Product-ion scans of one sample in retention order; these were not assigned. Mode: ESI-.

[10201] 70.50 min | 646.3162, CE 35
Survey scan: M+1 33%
272.1935:999 373.2878:268 254.1793:202 210.2485:61 306.2203:48

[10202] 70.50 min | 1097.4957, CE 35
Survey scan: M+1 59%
887.0779:999 1079.1587:863 819.2396:474 779.3646:434 1053.5648:316 855.3159:274 925.5316:182 543.5223:120 693.2806:113 737.7089:88

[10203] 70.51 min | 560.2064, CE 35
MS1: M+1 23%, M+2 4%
542.3140:999 516.3318:577 482.3508:382 498.3349:200 390.2662:132 526.3976:92 464.2988:84 438.2937:55 472.2885:53 338.3107:44 441.2068:41 508.2191:40 372.2383:37 407.1716:35

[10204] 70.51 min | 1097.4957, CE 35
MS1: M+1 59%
631.3029:999 838.6580:499 789.6675:287 1068.5198:226 747.4062:98

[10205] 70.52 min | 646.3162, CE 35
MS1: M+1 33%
272.1246:999 254.1490:211 373.3431:150 273.1266:134 374.3420:82 306.1081:60 210.1395:41

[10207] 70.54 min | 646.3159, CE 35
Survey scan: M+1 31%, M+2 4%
272.0719:999 254.0653:207 373.2628:181 273.1536:160 374.3007:85 306.1307:58 255.0934:40 210.1426:33

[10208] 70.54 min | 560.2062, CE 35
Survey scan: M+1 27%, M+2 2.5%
542.3184:999 516.2968:547 482.2791:453 498.3338:201 390.2820:111 526.2645:87 464.3639:85 438.3534:75 508.2234:66 441.1930:57 372.2956:46 420.4364:44 407.3085:36 381.3578:35 472.3575:33 397.4796:32 355.3070:31

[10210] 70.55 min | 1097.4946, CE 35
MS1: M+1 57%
1036.7544:999 1002.5032:745 1052.2117:578 825.4047:556 979.6145:409 824.4552:308 1037.7653:240 597.0462:178 1080.5410:139 1053.5872:130

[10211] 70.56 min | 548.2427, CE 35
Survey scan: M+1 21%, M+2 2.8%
308.2498:999 290.2054:493 306.0627:421 516.4301:395 254.2181:236 506.3417:222 454.2946:191 307.1929:182 255.2074:173 514.2088:154 288.1126:136 532.4374:125 289.1326:123 272.0568:121 518.4404:115 452.4186:106 498.3616:95 484.4367:85 383.2411:82 472.4288:81 256.1743:76 341.9749:74

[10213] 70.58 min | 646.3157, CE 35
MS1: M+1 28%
272.1071:999 254.1488:219 373.3064:202 273.1739:122 374.3336:80 210.1457:57 306.1079:48 255.0939:32

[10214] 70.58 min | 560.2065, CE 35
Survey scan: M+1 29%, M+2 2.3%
542.2297:999 516.2657:564 482.3452:364 498.2288:214 390.2972:95 464.2689:85 526.3304:70 438.3777:69 407.3637:46 372.0894:40 508.3990:37 420.3746:36 441.2805:34 381.2612:32 356.3237:32

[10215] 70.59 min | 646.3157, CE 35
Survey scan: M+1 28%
272.0801:999 273.0840:441 254.0718:169 375.3208:142 274.0583:115 374.3508:106 255.1558:82 373.1674:67 210.1111:46 306.1044:31

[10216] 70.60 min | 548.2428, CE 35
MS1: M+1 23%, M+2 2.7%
516.4249:999 308.1635:746 290.1699:449 307.1367:404 254.0280:340 454.3666:310 506.2499:289 306.3103:287 289.1646:279 342.2438:192 255.0603:180 272.1802:164 532.4000:149 472.4977:147 514.2549:105 236.0322:104 341.3970:101 497.1634:93 178.9701:89 498.2501:83 515.3084:82 256.0372:72

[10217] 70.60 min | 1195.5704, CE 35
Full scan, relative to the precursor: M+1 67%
952.1456:999 851.1818:719 882.3248:711 922.1748:464 941.1023:457 589.2477:441 1177.4368:395 507.2441:360 861.8706:262

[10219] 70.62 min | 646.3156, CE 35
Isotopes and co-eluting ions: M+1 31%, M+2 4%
272.1144:999 273.1069:344 254.0305:145 374.3248:120 375.2805:113 274.1726:98 373.3598:79 255.1084:69 306.0308:45 307.3188:34 210.0775:32

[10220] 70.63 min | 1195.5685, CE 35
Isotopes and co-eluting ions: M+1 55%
1027.4253:999 1178.2229:583 683.4021:481 1176.7548:364

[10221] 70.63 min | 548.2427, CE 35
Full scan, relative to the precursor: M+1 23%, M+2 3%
516.3054:999 308.2375:898 306.2328:389 254.1444:367 290.1571:357 506.2659:252 532.2402:240 307.1854:231 454.3928:231 255.1548:185 514.2932:167 472.4257:165 342.1094:131 496.4932:103 167.1198:94 289.2133:93 504.2731:91 287.9990:90 428.3416:79 219.8994:74 432.5292:72 531.2514:68

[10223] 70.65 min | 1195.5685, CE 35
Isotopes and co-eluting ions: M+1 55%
861.6543:999 1073.5095:692 646.3569:300 854.0021:293 537.3083:273 658.1531:270 631.0494:255 1108.2328:250 1153.2003:243 789.3408:228

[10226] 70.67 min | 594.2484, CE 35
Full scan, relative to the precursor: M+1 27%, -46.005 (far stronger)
550.3325:999 516.3180:160 518.2975:98 576.5366:33

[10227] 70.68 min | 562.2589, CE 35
544.2173:999 269.0147:690 518.3537:327 510.1744:153 500.1415:147 482.4448:143 302.1948:105 484.3227:98 526.2762:96 431.2531:91 444.2676:77 441.1634:72 528.1959:71 474.3686:68 348.2166:65 466.2197:57 308.1036:57 320.0936:50 293.9302:46 386.1392:44 311.1308:43 438.7545:40

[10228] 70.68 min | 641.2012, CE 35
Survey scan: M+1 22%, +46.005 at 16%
503.2306:999 313.1968:56 545.4623:35 597.1115:32

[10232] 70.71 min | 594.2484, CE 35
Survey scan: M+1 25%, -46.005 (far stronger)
550.3021:999 516.3193:147 518.3478:79

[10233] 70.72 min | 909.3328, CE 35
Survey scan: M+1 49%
713.4282:999 767.4440:122 891.3800:98 861.5084:95 683.4621:88 733.3815:85 537.3776:62 890.6974:51 715.1840:46 697.3737:34

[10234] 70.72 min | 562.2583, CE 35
544.3297:999 269.1921:809 528.1852:362 518.4221:343 510.2882:224 320.2560:184 431.3025:166 268.2526:133 500.3272:127 302.1577:122 466.4191:118 286.0530:100 543.6656:99 484.4186:97 474.6602:85 443.4528:74 472.3340:73 516.2812:53 400.3807:53 303.2097:51 530.2444:48 392.3547:42

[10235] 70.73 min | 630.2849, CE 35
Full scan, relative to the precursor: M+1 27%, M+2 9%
272.1778:999 357.3602:285 254.1065:275 476.3256:165 477.3956:150 585.3083:90 587.3801:82 611.7918:76 478.3204:67 210.1867:52 553.3758:36 179.0805:32 432.2878:31 446.2710:31

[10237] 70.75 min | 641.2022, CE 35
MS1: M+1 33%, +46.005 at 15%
503.2385:999 313.2052:73 505.0171:43 623.3986:32

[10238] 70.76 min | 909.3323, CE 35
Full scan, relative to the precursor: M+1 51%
713.3629:999 767.3713:83 861.2951:77 683.2775:46 891.1795:45 537.3341:35 697.4697:34

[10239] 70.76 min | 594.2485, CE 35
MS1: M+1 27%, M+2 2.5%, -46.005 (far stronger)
550.2543:999 516.2559:125 518.3376:91

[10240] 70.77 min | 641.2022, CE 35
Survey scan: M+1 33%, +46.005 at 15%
504.2383:999 503.3050:432 314.1295:43 313.2508:42 461.8032:35

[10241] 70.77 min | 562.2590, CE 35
544.2829:999 268.9532:863 320.3339:394 510.3387:364 431.2138:281 528.4111:266 518.3542:194 484.4160:138 254.0883:100 302.2883:85 500.3561:83 292.2389:83 404.2830:81 226.0812:74 354.3228:70 547.4116:64 475.4543:63 346.2422:53 502.3491:52 286.1909:51 482.2269:50 516.3275:50

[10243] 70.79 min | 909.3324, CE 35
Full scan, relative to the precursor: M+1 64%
713.3483:999 767.3591:94 861.4738:66 891.3669:39

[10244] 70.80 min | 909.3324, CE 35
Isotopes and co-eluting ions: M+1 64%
714.4025:999 713.3795:792 768.4576:116 862.4367:85 861.4417:82 767.3477:58 891.4559:53 892.2512:52 683.2729:37

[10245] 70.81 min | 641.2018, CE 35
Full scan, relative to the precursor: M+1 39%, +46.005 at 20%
504.2674:999 503.2608:416 313.2563:48 314.2287:46

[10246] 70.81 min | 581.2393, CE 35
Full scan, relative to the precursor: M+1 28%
537.3865:999 493.3584:453

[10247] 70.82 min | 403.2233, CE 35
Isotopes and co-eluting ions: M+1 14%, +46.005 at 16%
359.3337:999 357.1685:87 276.2814:71 274.3132:40 341.2141:33 339.2684:33

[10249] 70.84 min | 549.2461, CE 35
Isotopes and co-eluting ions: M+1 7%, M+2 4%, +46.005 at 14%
497.4123:999 515.4032:406 306.1245:398 307.1977:378 453.4434:348 289.1872:338 253.9912:273 496.3848:272 288.2230:266 531.3787:245 255.1062:230 514.4345:223 370.4324:154 428.4026:153 371.3487:117 530.6812:111 505.4562:99 485.0396:75 422.2645:68 471.1840:66 427.4836:63 305.0289:61

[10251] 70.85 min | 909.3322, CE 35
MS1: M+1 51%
713.3554:999 714.4628:568 767.3356:87 861.3320:61 862.3827:53 891.2454:44 768.4496:42

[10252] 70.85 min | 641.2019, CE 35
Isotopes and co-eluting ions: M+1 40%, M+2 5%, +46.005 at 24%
504.2252:999 503.2023:382 313.2308:59 522.2968:41 598.2146:40 314.1691:40 624.3254:34

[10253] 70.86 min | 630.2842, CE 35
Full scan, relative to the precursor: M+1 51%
272.1420:999 357.4329:316 477.1704:200 254.0337:179 586.4871:103 476.1807:79 479.3736:69 432.2893:68 612.4188:60 584.4778:60 597.3144:53 478.3209:43 434.3505:36 585.7382:36 511.8013:35

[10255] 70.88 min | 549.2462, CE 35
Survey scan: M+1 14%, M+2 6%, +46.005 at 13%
497.3904:999 515.4409:651 496.4135:380 514.5107:366 531.4785:335 306.1383:296 453.2902:239 288.1379:233 371.4282:207 370.3451:185 505.3104:173 307.1936:158 452.1832:130 289.1873:120 530.5643:119 254.1181:114 255.1825:98 428.3511:84 503.1562:77 474.2501:60 470.7169:60 192.9183:54

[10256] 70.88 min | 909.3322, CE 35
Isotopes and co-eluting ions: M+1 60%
713.3465:999 714.4681:519 767.3209:71 861.3935:56 862.3864:47 891.2165:46 768.4073:36

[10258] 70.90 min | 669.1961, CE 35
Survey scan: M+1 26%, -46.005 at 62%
311.1659:999 650.8546:698 623.4875:570 348.1624:400 339.3069:373 622.8172:353 611.3829:206 335.1567:183 539.3218:162 294.1690:158 598.4100:153 473.2283:140 381.1003:139 461.2801:132 519.1010:105 573.5068:101 563.4561:96 323.2162:95 255.1782:94 571.3729:93 479.0125:90 631.4122:85

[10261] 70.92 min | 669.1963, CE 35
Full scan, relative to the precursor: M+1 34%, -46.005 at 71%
625.1049:999 651.4561:996 623.2402:792 311.0514:622 573.1827:538 549.2047:443 533.0368:291 606.4842:291 607.7320:258 593.2835:240 632.6113:239 325.1881:222 631.3354:213 431.2649:169 565.4395:157 446.1061:154 586.4775:146 551.4014:139 598.4128:128 258.0613:118 306.1142:115 426.3350:115

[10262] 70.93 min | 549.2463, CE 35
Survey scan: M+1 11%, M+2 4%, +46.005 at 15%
497.3869:999 515.2999:477 531.3333:249 306.1483:235 307.2006:228 496.3926:200 371.2686:193 453.3787:165 254.2012:137 288.1714:136 505.4196:130 289.2117:124 514.2770:84 440.2115:69 255.1115:68 485.3819:65 452.2749:65 471.4850:62 428.2779:50 462.3953:49 422.2702:43 370.1874:42

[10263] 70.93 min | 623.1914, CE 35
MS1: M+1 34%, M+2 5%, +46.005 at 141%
503.1180:999 365.1353:891 339.1721:137 383.0941:95 459.1897:78

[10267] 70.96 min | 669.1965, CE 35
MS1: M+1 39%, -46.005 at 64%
623.3791:999 311.1667:407 625.2932:275 650.1769:194 523.5121:162 587.9643:153 651.6436:134 637.6165:119 535.3104:116 357.2144:112 573.3391:110 639.5253:100 503.1793:78 626.0206:76 253.2534:76 621.2526:65 593.8425:62 313.2773:57 337.8570:57 601.3005:54 554.2376:54 593.1042:52

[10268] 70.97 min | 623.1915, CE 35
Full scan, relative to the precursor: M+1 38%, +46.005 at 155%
503.2391:999 365.1076:946 339.1204:136 383.0788:121 459.2352:81

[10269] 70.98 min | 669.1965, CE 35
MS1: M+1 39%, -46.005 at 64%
652.5513:999 624.3139:649 638.4838:535 608.5240:408 306.0083:398 465.4172:367 485.4776:356 607.7982:297 390.1869:294 555.1861:266 311.2687:248 296.2918:239 645.9794:234 523.0625:231 564.5827:229 478.9789:226 623.4367:188 651.3094:180 459.2131:155 526.3726:142 482.3818:132 237.0607:131

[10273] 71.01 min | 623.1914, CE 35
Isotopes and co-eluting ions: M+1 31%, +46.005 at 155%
365.1306:999 503.1335:975 339.2292:141 383.1688:124 459.2584:68

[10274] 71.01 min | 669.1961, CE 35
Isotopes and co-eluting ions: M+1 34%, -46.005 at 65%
638.3119:999 305.6856:238 480.5360:209 650.9698:190 472.6659:148 508.4828:128 301.2205:120 317.3456:119 634.5894:113 581.4789:107 639.8526:103 311.1182:100 530.9724:99 624.1295:97 312.0598:95 291.3419:93 429.2745:91 399.0143:91 346.2413:86 607.1709:83 254.1120:81 415.8643:77

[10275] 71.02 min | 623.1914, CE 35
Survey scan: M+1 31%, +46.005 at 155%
503.1852:999 365.1694:865 504.2926:266 366.1277:218 339.2222:107 383.1096:95 459.3718:51

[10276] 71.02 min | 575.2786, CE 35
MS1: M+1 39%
359.3888:999 446.1290:317 413.3802:121 215.1394:63 457.1796:45

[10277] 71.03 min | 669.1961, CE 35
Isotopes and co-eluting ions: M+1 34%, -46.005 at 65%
638.1804:999 653.0710:876 306.2387:790 317.3001:439 552.3415:375 339.2251:364 627.2527:306 601.4041:270 572.6310:243 307.1338:223 404.3007:223 535.2159:210 635.3307:185 395.3936:176 609.3498:170 641.3266:167 550.9376:166 315.2945:166 563.0669:161 640.1360:155 605.7519:152 517.1296:150

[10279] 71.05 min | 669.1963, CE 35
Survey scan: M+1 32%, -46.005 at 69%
624.0775:999 652.2974:636 651.4960:622 306.3026:323 638.2012:270 539.4175:221 486.7374:212 533.9995:191 363.7846:188 407.9860:182 612.3093:175 317.0862:166 304.1763:164 548.4391:157 339.0236:151 570.7686:142 390.3343:127 582.4734:124 606.4348:117 325.3251:105 541.2460:101 654.9089:100

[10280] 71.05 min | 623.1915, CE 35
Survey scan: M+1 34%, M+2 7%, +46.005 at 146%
503.1573:999 365.1268:826 504.1409:250 366.1708:160 383.0795:100 339.2072:95 459.2766:57

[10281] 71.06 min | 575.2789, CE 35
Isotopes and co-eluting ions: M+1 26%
359.2665:999 446.0624:236 413.3276:100 215.1286:61 557.0958:35

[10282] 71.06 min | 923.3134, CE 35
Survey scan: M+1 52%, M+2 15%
905.3181:999 875.3124:580 747.2534:440 727.2839:434 781.3470:178 729.2368:121 887.3473:83 567.1923:79 519.2554:79 551.2123:53 549.2887:52 625.4120:39 711.1782:38 799.2982:35

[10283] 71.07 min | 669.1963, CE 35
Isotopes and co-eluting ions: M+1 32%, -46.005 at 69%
640.5264:999 624.7837:794 613.2607:659 485.7600:527 657.4202:506 655.0500:441 456.0756:407 639.1586:369 652.5815:285 393.2777:264 548.3495:232 653.3289:206 656.1969:197 609.9398:192 513.5251:183 313.2925:179 341.0188:166 535.3320:162 540.3749:153 608.2776:153 398.3221:148 520.1379:126

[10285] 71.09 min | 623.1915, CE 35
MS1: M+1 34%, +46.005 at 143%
503.1550:999 365.1459:891 504.1901:245 366.2552:172 339.1336:119 383.1113:97 459.2175:67 351.1093:31

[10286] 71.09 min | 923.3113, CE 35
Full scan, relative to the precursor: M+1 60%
905.3298:999 727.3210:507 747.1840:420 875.3882:394 781.2814:238 729.1183:198 567.3116:123 887.3373:74 519.2616:51 711.3735:47 551.2499:44 697.3517:36 861.3859:33 549.2166:32 799.3773:32

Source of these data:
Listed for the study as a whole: Petroselinum crispum, blank sample
Instrument: LTQ-FT (Thermo Fisher Scientific)
Sample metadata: organism: Petroselinum crispum; tissue: root; cultivar: Paramount; treatment: cultivation shelf grown
Study: LC-MS analysis of parsley
Accession: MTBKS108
